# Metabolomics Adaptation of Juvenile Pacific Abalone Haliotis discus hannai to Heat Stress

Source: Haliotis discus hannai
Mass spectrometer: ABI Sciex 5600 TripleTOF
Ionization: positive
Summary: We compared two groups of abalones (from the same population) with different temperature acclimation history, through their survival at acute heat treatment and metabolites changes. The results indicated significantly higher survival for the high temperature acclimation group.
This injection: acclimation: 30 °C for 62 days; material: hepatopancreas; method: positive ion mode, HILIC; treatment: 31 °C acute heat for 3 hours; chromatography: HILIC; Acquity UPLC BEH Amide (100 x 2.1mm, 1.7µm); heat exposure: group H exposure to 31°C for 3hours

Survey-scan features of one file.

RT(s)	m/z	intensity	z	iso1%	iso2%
375	598.171	5.3e3	1	27	-
375	494.727	4.3e3	2	67	-
375	342.138	3.9e3	-	-	-
375	301.113	3.4e3	-	-	-
375	488.197	3.3e3	-	-	-
375	317.217	3.3e3	-	-	-
375	707.219	2.9e3	-	-	-
376	186.086	2.6e4	-	-	-
376	234.096	1.2e4	-	-	-
376	266.104	8.3e3	-	-	-
376	277.174	6.8e3	-	-	-
376	355.171	6.2e3	-	-	-
376	302.052	5.0e3	-	-	-
376	548.242	4.0e3	-	-	-
376	449.228	3.1e3	-	-	-
377	581.265	4.3e3	-	-	-
377	403.193	3.0e3	-	-	-
377	274.058	3.0e3	-	-	-
377	274.175	2.6e3	-	-	-
378	405.142	1.7e4	1	21	-
378	110.070	1.4e4	-	-	-
378	381.077	1.3e4	1	14	10
378	584.202	6.8e3	1	30	-
378	292.040	6.0e3	-	-	-
378	381.211	5.6e3	-	-	-
378	175.118	4.2e3	-	-	-
378	182.090	2.8e3	-	-	-
378	370.082	2.6e3	-	-	-
378	156.075	2.0e4	-	-	-
378	479.225	1.9e4	1	27	-
378	538.172	1.4e4	1	24	-
378	203.137	1.2e4	-	-	-
378	404.117	1.1e4	-	-	-
378	144.064	5.0e3	-	-	-
378	306.055	4.7e3	-	-	-
378	375.186	3.6e3	-	-	-
378	990.522	3.5e3	-	-	-
378	337.105	2.9e3	-	-	-
378	435.177	2.9e3	-	-	-
378	495.762	2.5e3	-	-	-
